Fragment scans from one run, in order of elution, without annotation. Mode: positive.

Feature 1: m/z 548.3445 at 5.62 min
peak(102.071, 346); peak(124.085, 359); peak(133.091, 999); peak(134.095, 115); peak(144.080, 261); peak(146.098, 160); peak(155.104, 170); peak(166.095, 207); peak(177.118, 587); peak(180.107, 223); peak(181.111, 83); peak(221.143, 152); peak(271.156, 84); peak(272.160, 143); peak(297.164, 106); peak(298.179, 246); peak(422.258, 156); peak(423.267, 125)

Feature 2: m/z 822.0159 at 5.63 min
peak(102.071, 171); peak(117.093, 121); peak(124.082, 120); peak(133.090, 999); peak(134.091, 155); peak(144.081, 274); peak(146.100, 139); peak(155.103, 192); peak(166.095, 264); peak(168.107, 142); peak(175.101, 156); peak(177.118, 605); peak(180.107, 312); peak(188.109, 168); peak(199.135, 192); peak(221.146, 213); peak(245.134, 107); peak(293.198, 133)

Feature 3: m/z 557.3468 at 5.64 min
peak(102.072, 417); peak(124.085, 278); peak(133.090, 999); peak(144.081, 316); peak(146.099, 244); peak(155.103, 127); peak(166.095, 113); peak(168.111, 94); peak(177.117, 655); peak(178.120, 71); peak(180.107, 222); peak(190.126, 74); peak(221.144, 138); peak(349.194, 105); peak(393.225, 117); peak(437.250, 89); peak(481.279, 76); peak(525.308, 86)

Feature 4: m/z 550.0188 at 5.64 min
peak(102.071, 531); peak(111.076, 105); peak(117.094, 61); peak(124.084, 357); peak(131.074, 64); peak(133.090, 999); peak(146.098, 152); peak(155.103, 160); peak(168.110, 59); peak(177.117, 364); peak(180.107, 130); peak(272.160, 133); peak(298.177, 228); peak(299.181, 92); peak(422.256, 152); peak(423.262, 111); peak(547.349, 136); peak(548.349, 92)

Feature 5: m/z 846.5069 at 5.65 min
peak(133.090, 172); peak(134.094, 31); peak(144.081, 143); peak(166.095, 108); peak(177.118, 141); peak(180.106, 52); peak(188.110, 80); peak(210.121, 62); peak(221.145, 53); peak(232.134, 43); peak(265.168, 33); peak(481.268, 26); peak(595.360, 24); peak(613.365, 30); peak(843.496, 38); peak(843.994, 61); peak(844.503, 44); peak(846.509, 999)

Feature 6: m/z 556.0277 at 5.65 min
peak(102.071, 358); peak(111.075, 66); peak(124.084, 412); peak(131.075, 87); peak(133.090, 999); peak(144.081, 250); peak(146.098, 294); peak(155.103, 150); peak(166.095, 192); peak(168.109, 153); peak(175.101, 68); peak(177.117, 753); peak(180.108, 372); peak(188.109, 93); peak(221.145, 115); peak(265.171, 88); peak(349.190, 84); peak(437.255, 88)

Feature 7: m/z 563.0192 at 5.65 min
peak(102.070, 314); peak(124.083, 228); peak(133.090, 999); peak(144.080, 469); peak(146.098, 170); peak(155.104, 173); peak(166.095, 264); peak(168.108, 110); peak(174.079, 81); peak(175.100, 95); peak(177.117, 720); peak(180.106, 290); peak(181.111, 110); peak(188.111, 110); peak(210.122, 77); peak(221.146, 119); peak(251.127, 84); peak(438.248, 75)

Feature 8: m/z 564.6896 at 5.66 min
peak(102.070, 431); peak(111.076, 54); peak(124.084, 261); peak(131.074, 54); peak(133.090, 999); peak(134.094, 78); peak(146.097, 168); peak(155.103, 206); peak(159.109, 42); peak(166.093, 55); peak(168.109, 69); peak(175.099, 61); peak(177.117, 562); peak(178.120, 55); peak(180.105, 90); peak(221.145, 69); peak(315.183, 79); peak(422.258, 37)

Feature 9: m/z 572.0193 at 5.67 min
peak(102.071, 283); peak(124.085, 246); peak(133.090, 999); peak(144.081, 331); peak(146.097, 207); peak(155.103, 145); peak(166.095, 154); peak(168.109, 117); peak(177.117, 680); peak(180.105, 80); peak(188.105, 73); peak(221.145, 133); peak(349.194, 96); peak(393.220, 106); peak(437.249, 87); peak(481.272, 93); peak(525.299, 68); peak(569.328, 72)

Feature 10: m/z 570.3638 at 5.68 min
peak(102.071, 348); peak(124.084, 337); peak(131.074, 78); peak(133.090, 999); peak(144.081, 312); peak(146.098, 220); peak(155.104, 110); peak(166.094, 160); peak(168.110, 101); peak(177.116, 649); peak(180.107, 98); peak(188.110, 105); peak(221.143, 191); peak(349.195, 60); peak(393.220, 76); peak(437.249, 64); peak(481.275, 73); peak(525.309, 97)

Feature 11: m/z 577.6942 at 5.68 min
peak(102.071, 168); peak(124.083, 211); peak(133.090, 999); peak(134.093, 123); peak(137.066, 108); peak(144.081, 649); peak(146.097, 122); peak(166.095, 464); peak(175.098, 94); peak(177.117, 943); peak(178.122, 129); peak(180.106, 213); peak(188.107, 374); peak(221.143, 234); peak(265.173, 91); peak(305.164, 89); peak(375.212, 91); peak(437.244, 109)

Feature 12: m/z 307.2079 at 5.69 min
peak(105.072, 21); peak(107.076, 29); peak(108.084, 36); peak(109.092, 20); peak(110.099, 18); peak(119.088, 27); peak(122.100, 621); peak(123.103, 64); peak(126.094, 54); peak(136.114, 40); peak(164.110, 144); peak(165.094, 28); peak(180.106, 41); peak(182.122, 999); peak(183.124, 95); peak(220.136, 21); peak(247.185, 225); peak(248.188, 29)

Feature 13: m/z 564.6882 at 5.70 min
peak(102.070, 433); peak(124.083, 300); peak(133.089, 987); peak(134.092, 130); peak(146.096, 215); peak(155.101, 156); peak(177.116, 295); peak(180.107, 178); peak(255.155, 167); peak(287.180, 156); peak(315.177, 999); peak(316.180, 263); peak(412.268, 210); peak(422.255, 746); peak(423.259, 221); peak(424.267, 169); peak(440.264, 140); peak(441.271, 300)

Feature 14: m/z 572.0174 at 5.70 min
peak(102.069, 504); peak(124.083, 231); peak(131.072, 210); peak(133.089, 999); peak(144.079, 309); peak(146.098, 375); peak(166.088, 184); peak(168.108, 294); peak(177.114, 823); peak(180.106, 390); peak(193.115, 151); peak(237.109, 134); peak(265.169, 145); peak(293.190, 212); peak(393.220, 164); peak(437.237, 207); peak(447.138, 161); peak(569.331, 178)

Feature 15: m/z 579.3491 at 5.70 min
peak(102.070, 532); peak(111.076, 53); peak(113.062, 79); peak(115.076, 40); peak(117.092, 51); peak(124.084, 413); peak(131.073, 49); peak(133.089, 999); peak(134.093, 54); peak(144.080, 39); peak(146.096, 199); peak(155.102, 255); peak(177.116, 450); peak(178.118, 65); peak(180.106, 59); peak(188.110, 46); peak(199.125, 45); peak(221.143, 113)

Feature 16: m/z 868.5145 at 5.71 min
peak(102.070, 188); peak(124.083, 192); peak(131.072, 103); peak(133.089, 999); peak(144.081, 92); peak(146.096, 272); peak(155.103, 239); peak(166.092, 64); peak(175.100, 92); peak(177.115, 674); peak(180.107, 110); peak(199.128, 84); peak(221.143, 161); peak(232.134, 58); peak(307.209, 121); peak(595.357, 75); peak(865.995, 58); peak(868.512, 298)

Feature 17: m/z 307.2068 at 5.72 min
peak(105.071, 25); peak(107.075, 21); peak(108.082, 37); peak(109.090, 26); peak(110.097, 20); peak(119.087, 23); peak(121.092, 12); peak(122.099, 739); peak(123.102, 75); peak(126.093, 55); peak(136.113, 50); peak(164.108, 164); peak(165.093, 25); peak(165.110, 18); peak(182.120, 999); peak(183.122, 99); peak(247.183, 169); peak(248.186, 26)

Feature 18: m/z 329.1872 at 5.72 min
peak(122.098, 158); peak(123.102, 43); peak(148.076, 241); peak(152.094, 51); peak(164.109, 94); peak(166.047, 46); peak(180.102, 58); peak(182.118, 226); peak(204.102, 75); peak(220.062, 130); peak(221.147, 46); peak(222.077, 48); peak(238.077, 60); peak(239.077, 73); peak(247.182, 64); peak(256.092, 69); peak(257.087, 50); peak(329.186, 999)

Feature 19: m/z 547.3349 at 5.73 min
peak(133.089, 54); peak(180.104, 121); peak(225.140, 62); peak(255.154, 59); peak(257.132, 50); peak(271.146, 127); peak(272.153, 409); peak(273.159, 87); peak(297.163, 372); peak(298.169, 999); peak(299.174, 296); peak(420.231, 99); peak(421.234, 58); peak(422.249, 684); peak(423.252, 227); peak(424.262, 56); peak(545.315, 89); peak(547.333, 440)

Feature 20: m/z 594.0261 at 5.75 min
peak(102.068, 152); peak(124.080, 94); peak(133.086, 282); peak(146.093, 40); peak(155.098, 61); peak(166.086, 68); peak(177.111, 165); peak(180.101, 49); peak(299.175, 127); peak(300.182, 235); peak(343.165, 51); peak(344.171, 109); peak(345.180, 601); peak(346.184, 124); peak(425.267, 48); peak(468.248, 47); peak(470.265, 999); peak(471.267, 337)

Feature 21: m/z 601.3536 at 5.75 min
peak(102.067, 468); peak(124.080, 336); peak(133.085, 999); peak(144.075, 272); peak(146.093, 295); peak(155.099, 187); peak(166.089, 205); peak(168.104, 166); peak(177.111, 767); peak(180.101, 210); peak(188.102, 126); peak(199.120, 87); peak(221.137, 195); peak(349.183, 80); peak(393.209, 133); peak(419.228, 92); peak(525.288, 93); peak(569.311, 89)

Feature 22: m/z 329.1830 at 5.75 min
peak(97.103, 101); peak(110.062, 111); peak(120.048, 105); peak(136.072, 217); peak(146.064, 99); peak(148.074, 143); peak(160.116, 102); peak(161.127, 147); peak(172.081, 135); peak(175.152, 132); peak(200.089, 108); peak(206.112, 102); peak(225.051, 111); peak(227.152, 101); peak(238.145, 102); peak(253.103, 106); peak(280.111, 143); peak(329.181, 999)

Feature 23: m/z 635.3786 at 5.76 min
peak(133.062, 25); peak(133.087, 49); peak(146.094, 46); peak(147.035, 36); peak(160.045, 41); peak(166.088, 46); peak(168.066, 52); peak(177.113, 45); peak(180.101, 203); peak(182.060, 25); peak(221.135, 34); peak(301.151, 33); peak(303.170, 52); peak(329.183, 999); peak(330.185, 222); peak(331.185, 32); peak(344.172, 59); peak(347.157, 104)

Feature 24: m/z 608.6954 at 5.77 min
peak(102.067, 208); peak(111.071, 45); peak(117.090, 36); peak(124.078, 180); peak(131.068, 33); peak(133.085, 468); peak(134.090, 31); peak(146.092, 94); peak(155.097, 100); peak(175.092, 34); peak(177.109, 213); peak(180.100, 999); peak(181.102, 118); peak(182.079, 43); peak(221.135, 31); peak(303.167, 447); peak(304.170, 103); peak(317.145, 82)

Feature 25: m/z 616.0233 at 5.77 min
peak(102.067, 317); peak(124.079, 252); peak(133.084, 999); peak(144.074, 298); peak(146.092, 158); peak(155.096, 163); peak(166.086, 160); peak(168.103, 114); peak(175.093, 88); peak(177.110, 664); peak(180.099, 85); peak(182.115, 121); peak(190.117, 76); peak(221.136, 171); peak(307.197, 98); peak(349.177, 80); peak(393.206, 76); peak(613.342, 85)

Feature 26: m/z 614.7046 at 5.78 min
peak(102.066, 432); peak(124.079, 312); peak(131.070, 115); peak(133.085, 999); peak(144.075, 353); peak(146.092, 226); peak(155.098, 202); peak(166.087, 95); peak(168.104, 165); peak(177.110, 813); peak(180.099, 279); peak(181.102, 119); peak(182.114, 169); peak(188.101, 135); peak(210.111, 93); peak(221.134, 294); peak(307.195, 229); peak(437.227, 97)

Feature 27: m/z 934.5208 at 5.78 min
peak(102.066, 39); peak(124.076, 43); peak(131.068, 54); peak(133.084, 205); peak(144.075, 177); peak(145.079, 37); peak(155.093, 35); peak(166.087, 155); peak(177.110, 171); peak(178.114, 39); peak(180.100, 90); peak(188.100, 93); peak(219.121, 45); peak(221.138, 70); peak(596.348, 33); peak(932.033, 74); peak(932.528, 56); peak(934.525, 999)

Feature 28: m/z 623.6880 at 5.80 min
peak(102.064, 424); peak(117.087, 61); peak(124.076, 406); peak(133.081, 999); peak(134.083, 90); peak(144.071, 84); peak(146.088, 154); peak(155.093, 232); peak(168.100, 75); peak(177.105, 514); peak(178.108, 61); peak(180.094, 110); peak(221.129, 90); peak(377.155, 208); peak(468.230, 95); peak(502.236, 93); peak(593.312, 84); peak(622.006, 114)

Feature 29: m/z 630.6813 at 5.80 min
peak(102.064, 381); peak(124.075, 306); peak(133.081, 999); peak(144.071, 350); peak(146.087, 271); peak(155.092, 130); peak(166.081, 294); peak(168.099, 119); peak(177.105, 801); peak(180.094, 99); peak(188.095, 81); peak(210.108, 78); peak(221.129, 205); peak(377.157, 140); peak(393.195, 92); peak(437.219, 88); peak(502.238, 107); peak(503.237, 96)

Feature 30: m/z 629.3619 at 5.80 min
peak(102.063, 340); peak(124.075, 262); peak(131.065, 76); peak(133.080, 999); peak(134.085, 99); peak(144.071, 383); peak(146.087, 242); peak(155.093, 159); peak(166.082, 251); peak(175.090, 79); peak(177.105, 514); peak(180.094, 205); peak(221.129, 200); peak(377.155, 368); peak(378.159, 102); peak(466.214, 76); peak(484.225, 93); peak(502.237, 189)

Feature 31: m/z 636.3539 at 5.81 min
peak(102.064, 254); peak(124.076, 212); peak(133.081, 999); peak(144.071, 358); peak(146.088, 181); peak(155.092, 159); peak(166.083, 284); peak(168.098, 102); peak(175.090, 80); peak(177.105, 894); peak(180.094, 162); peak(188.094, 212); peak(210.108, 103); peak(221.128, 227); peak(265.155, 87); peak(329.170, 209); peak(339.120, 143); peak(603.261, 93)

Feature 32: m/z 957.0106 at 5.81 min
peak(133.080, 306); peak(134.084, 54); peak(137.051, 41); peak(144.070, 121); peak(155.096, 45); peak(166.083, 98); peak(177.105, 275); peak(180.095, 66); peak(188.096, 81); peak(199.115, 43); peak(210.106, 84); peak(221.128, 94); peak(232.117, 85); peak(265.152, 48); peak(595.324, 41); peak(954.517, 41); peak(955.033, 51); peak(957.012, 999)

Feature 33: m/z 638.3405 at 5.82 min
peak(102.061, 588); peak(111.066, 90); peak(124.071, 383); peak(131.061, 88); peak(133.076, 999); peak(134.079, 69); peak(144.067, 104); peak(146.084, 255); peak(155.087, 225); peak(166.078, 77); peak(168.091, 104); peak(175.083, 67); peak(177.099, 575); peak(178.102, 65); peak(180.087, 68); peak(188.087, 49); peak(221.122, 102); peak(329.156, 48)

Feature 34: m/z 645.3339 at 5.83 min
peak(102.061, 274); peak(124.072, 240); peak(133.076, 999); peak(144.067, 360); peak(146.083, 160); peak(155.087, 118); peak(166.078, 208); peak(168.093, 109); peak(175.084, 58); peak(177.099, 550); peak(180.088, 57); peak(188.090, 100); peak(210.100, 81); peak(221.123, 174); peak(393.181, 62); peak(437.198, 66); peak(481.226, 77); peak(525.249, 56)

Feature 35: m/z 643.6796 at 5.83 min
peak(102.061, 413); peak(124.072, 270); peak(131.063, 92); peak(133.076, 999); peak(134.079, 102); peak(144.066, 366); peak(146.083, 193); peak(155.087, 159); peak(166.078, 265); peak(168.093, 147); peak(175.082, 68); peak(177.099, 616); peak(180.089, 98); peak(188.088, 130); peak(221.122, 213); peak(437.202, 89); peak(481.229, 70); peak(525.247, 67)

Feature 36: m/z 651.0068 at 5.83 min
peak(102.061, 171); peak(124.072, 221); peak(133.076, 999); peak(144.067, 701); peak(146.082, 123); peak(155.087, 107); peak(166.077, 506); peak(168.092, 104); peak(175.081, 108); peak(177.098, 779); peak(180.089, 105); peak(188.088, 280); peak(199.111, 108); peak(210.100, 176); peak(221.123, 226); peak(232.110, 134); peak(287.121, 99); peak(316.093, 98)

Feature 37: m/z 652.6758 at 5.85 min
peak(102.060, 470); peak(117.082, 60); peak(124.071, 339); peak(131.059, 60); peak(133.075, 999); peak(134.079, 72); peak(144.066, 83); peak(146.082, 224); peak(155.086, 284); peak(166.076, 84); peak(168.093, 79); peak(175.084, 77); peak(177.098, 563); peak(178.102, 46); peak(180.087, 45); peak(188.088, 67); peak(199.110, 68); peak(221.122, 120)

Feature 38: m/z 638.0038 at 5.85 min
peak(102.060, 606); peak(124.070, 343); peak(131.059, 111); peak(133.075, 999); peak(144.066, 151); peak(146.083, 398); peak(155.085, 189); peak(166.074, 131); peak(167.063, 114); peak(168.090, 359); peak(177.098, 639); peak(178.101, 135); peak(180.086, 599); peak(221.118, 136); peak(293.163, 134); peak(299.109, 112); peak(329.160, 231); peak(344.146, 221)

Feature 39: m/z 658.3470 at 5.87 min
peak(102.060, 366); peak(113.052, 90); peak(117.081, 73); peak(124.070, 359); peak(131.061, 140); peak(133.075, 999); peak(144.065, 358); peak(146.083, 252); peak(155.086, 195); peak(166.076, 242); peak(168.090, 91); peak(175.081, 87); peak(177.098, 936); peak(178.098, 94); peak(180.087, 153); peak(188.086, 80); peak(221.121, 177); peak(525.249, 118)

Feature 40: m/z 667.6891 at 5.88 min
peak(102.061, 322); peak(111.065, 71); peak(113.052, 42); peak(124.072, 253); peak(131.062, 75); peak(133.077, 999); peak(144.066, 117); peak(146.084, 141); peak(155.088, 220); peak(166.076, 60); peak(168.092, 55); peak(175.084, 83); peak(177.100, 404); peak(178.105, 44); peak(180.090, 75); peak(188.089, 53); peak(199.110, 75); peak(221.122, 83)

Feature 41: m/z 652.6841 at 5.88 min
peak(102.061, 280); peak(111.066, 128); peak(117.083, 90); peak(124.073, 248); peak(133.076, 999); peak(134.079, 71); peak(146.084, 101); peak(155.088, 200); peak(166.077, 270); peak(168.092, 93); peak(177.099, 402); peak(180.089, 217); peak(210.103, 77); peak(221.120, 72); peak(303.152, 57); peak(305.164, 58); peak(345.152, 65); peak(359.161, 60)

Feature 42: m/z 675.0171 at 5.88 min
peak(102.061, 397); peak(124.072, 297); peak(131.061, 77); peak(133.077, 999); peak(134.080, 75); peak(144.066, 393); peak(146.084, 294); peak(155.087, 153); peak(166.079, 264); peak(168.093, 70); peak(177.099, 684); peak(180.089, 139); peak(188.090, 145); peak(190.107, 70); peak(206.067, 72); peak(221.122, 191); peak(393.178, 80); peak(481.226, 70)

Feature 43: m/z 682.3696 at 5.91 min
peak(102.062, 411); peak(113.053, 53); peak(117.085, 50); peak(124.074, 377); peak(133.078, 999); peak(134.081, 71); peak(144.068, 86); peak(146.085, 254); peak(155.089, 223); peak(166.080, 83); peak(168.096, 100); peak(175.084, 73); peak(177.102, 540); peak(178.104, 54); peak(180.091, 61); peak(188.092, 49); peak(199.112, 81); peak(221.124, 112)

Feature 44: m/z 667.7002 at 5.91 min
peak(102.062, 531); peak(117.080, 113); peak(124.074, 539); peak(131.062, 118); peak(133.077, 999); peak(144.068, 255); peak(146.086, 262); peak(149.047, 93); peak(155.088, 273); peak(166.076, 96); peak(168.094, 194); peak(175.088, 113); peak(177.100, 387); peak(178.106, 123); peak(180.092, 484); peak(210.101, 109); peak(221.126, 166); peak(393.182, 88)

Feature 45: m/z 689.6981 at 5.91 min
peak(102.062, 421); peak(117.083, 75); peak(124.074, 302); peak(133.078, 999); peak(144.068, 445); peak(146.085, 304); peak(155.090, 160); peak(166.079, 297); peak(173.117, 76); peak(175.086, 122); peak(177.101, 825); peak(178.106, 77); peak(180.089, 118); peak(188.091, 136); peak(199.112, 79); peak(221.124, 174); peak(265.148, 123); peak(569.281, 77)

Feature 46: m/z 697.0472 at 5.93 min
peak(102.062, 416); peak(111.068, 57); peak(124.073, 370); peak(131.063, 100); peak(133.079, 999); peak(144.069, 124); peak(146.086, 250); peak(155.091, 229); peak(166.080, 89); peak(168.096, 56); peak(175.085, 76); peak(177.101, 554); peak(180.090, 100); peak(188.093, 71); peak(190.112, 53); peak(199.113, 61); peak(210.103, 60); peak(221.126, 133)

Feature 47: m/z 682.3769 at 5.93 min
peak(102.062, 431); peak(117.085, 104); peak(124.073, 317); peak(131.061, 91); peak(133.078, 999); peak(134.082, 81); peak(146.085, 166); peak(155.090, 237); peak(166.079, 82); peak(168.096, 78); peak(175.086, 117); peak(177.102, 355); peak(180.092, 229); peak(188.094, 61); peak(199.117, 70); peak(221.127, 136); peak(345.120, 95); peak(649.290, 76)

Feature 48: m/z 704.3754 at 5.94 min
peak(102.063, 420); peak(124.074, 290); peak(131.062, 97); peak(133.079, 999); peak(144.068, 370); peak(146.086, 325); peak(155.090, 169); peak(166.081, 254); peak(168.097, 88); peak(177.102, 760); peak(178.104, 82); peak(180.092, 89); peak(188.093, 106); peak(190.108, 92); peak(199.113, 99); peak(210.105, 105); peak(221.126, 156); peak(393.192, 84)

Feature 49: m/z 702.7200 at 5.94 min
peak(102.062, 400); peak(115.072, 67); peak(124.074, 241); peak(131.063, 91); peak(133.079, 999); peak(134.083, 117); peak(144.069, 369); peak(146.086, 428); peak(155.090, 150); peak(166.080, 237); peak(168.097, 112); peak(175.086, 97); peak(177.102, 639); peak(178.106, 95); peak(180.092, 127); peak(188.094, 125); peak(199.113, 75); peak(221.125, 244)

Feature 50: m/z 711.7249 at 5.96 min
peak(102.063, 316); peak(111.068, 74); peak(117.084, 72); peak(124.074, 278); peak(133.079, 999); peak(134.082, 74); peak(144.069, 92); peak(146.087, 221); peak(155.091, 198); peak(166.082, 90); peak(168.097, 70); peak(175.088, 78); peak(177.103, 501); peak(178.105, 64); peak(180.091, 54); peak(199.115, 76); peak(221.127, 111); peak(585.278, 59)

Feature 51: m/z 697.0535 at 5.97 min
peak(102.063, 447); peak(117.085, 118); peak(124.073, 275); peak(126.083, 113); peak(131.060, 121); peak(133.079, 999); peak(144.068, 155); peak(146.085, 328); peak(155.089, 186); peak(166.078, 135); peak(168.097, 195); peak(177.102, 436); peak(180.092, 492); peak(181.098, 158); peak(188.089, 130); peak(199.111, 123); peak(299.121, 113); peak(431.162, 115)

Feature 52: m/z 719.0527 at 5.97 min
peak(102.062, 317); peak(124.074, 289); peak(133.079, 999); peak(144.069, 251); peak(146.086, 287); peak(155.090, 213); peak(166.080, 211); peak(168.098, 124); peak(177.103, 627); peak(178.105, 61); peak(180.091, 104); peak(188.091, 101); peak(190.112, 67); peak(199.111, 83); peak(210.103, 70); peak(221.127, 158); peak(265.150, 76); peak(437.212, 62)

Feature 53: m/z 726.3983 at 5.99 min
peak(102.062, 363); peak(111.067, 48); peak(117.085, 51); peak(124.074, 318); peak(131.063, 70); peak(133.079, 999); peak(134.083, 78); peak(144.070, 85); peak(146.086, 261); peak(155.091, 268); peak(166.081, 89); peak(168.096, 63); peak(175.087, 83); peak(177.103, 547); peak(180.091, 79); peak(199.115, 73); peak(221.126, 128); peak(265.148, 46)

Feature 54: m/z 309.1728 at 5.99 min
peak(107.065, 72); peak(108.077, 78); peak(119.079, 80); peak(122.090, 833); peak(123.098, 129); peak(126.085, 123); peak(136.103, 89); peak(160.100, 92); peak(162.088, 87); peak(164.099, 218); peak(165.100, 109); peak(166.068, 88); peak(180.091, 128); peak(181.094, 107); peak(182.107, 999); peak(183.110, 231); peak(247.164, 116); peak(248.169, 161)

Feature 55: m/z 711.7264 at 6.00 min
peak(102.062, 186); peak(111.071, 186); peak(124.074, 208); peak(133.079, 883); peak(144.069, 276); peak(146.086, 180); peak(155.089, 210); peak(166.081, 286); peak(177.103, 561); peak(180.092, 345); peak(181.093, 293); peak(221.124, 164); peak(293.112, 315); peak(460.199, 297); peak(583.309, 151); peak(585.274, 999); peak(586.281, 473); peak(709.339, 152)

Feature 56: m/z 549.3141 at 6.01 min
peak(133.078, 11); peak(227.142, 16); peak(285.144, 15); peak(299.160, 571); peak(300.168, 999); peak(301.171, 224); peak(302.174, 32); peak(424.236, 149); peak(425.244, 186); peak(426.249, 96); peak(427.253, 21); peak(549.316, 346)

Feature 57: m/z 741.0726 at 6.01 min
peak(102.062, 403); peak(117.086, 57); peak(124.074, 379); peak(131.064, 64); peak(133.078, 999); peak(134.081, 86); peak(144.070, 121); peak(146.085, 181); peak(155.089, 234); peak(166.079, 85); peak(168.096, 106); peak(175.086, 94); peak(177.102, 569); peak(178.105, 70); peak(180.094, 97); peak(188.092, 64); peak(221.124, 110); peak(265.151, 61)

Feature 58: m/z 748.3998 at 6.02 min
peak(102.062, 270); peak(117.083, 80); peak(124.074, 343); peak(133.078, 999); peak(144.068, 455); peak(146.085, 265); peak(155.090, 151); peak(166.080, 309); peak(168.097, 117); peak(175.086, 88); peak(177.102, 709); peak(178.105, 82); peak(180.092, 108); peak(188.091, 183); peak(210.100, 140); peak(221.126, 244); peak(265.148, 75); peak(746.375, 124)

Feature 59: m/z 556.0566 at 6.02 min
peak(102.062, 560); peak(111.065, 79); peak(115.068, 42); peak(117.084, 39); peak(124.074, 307); peak(131.060, 40); peak(133.078, 999); peak(134.081, 83); peak(144.069, 57); peak(146.085, 189); peak(155.089, 136); peak(166.080, 41); peak(168.096, 57); peak(175.087, 38); peak(177.102, 389); peak(180.090, 74); peak(221.125, 46); peak(302.172, 58)

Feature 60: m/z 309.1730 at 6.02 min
peak(107.067, 92); peak(111.038, 74); peak(122.089, 859); peak(123.093, 119); peak(126.081, 175); peak(130.053, 97); peak(138.092, 74); peak(164.097, 284); peak(165.095, 141); peak(173.053, 108); peak(180.091, 195); peak(182.108, 999); peak(183.111, 321); peak(183.893, 73); peak(194.173, 74); peak(247.166, 313); peak(262.121, 75); peak(278.034, 72)

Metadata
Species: Homo sapiens
MS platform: maXis
Study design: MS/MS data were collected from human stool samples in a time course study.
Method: maXis instrument, MS/MS
Material: stool
Study: Human Stool Study from Human Stool
Accession: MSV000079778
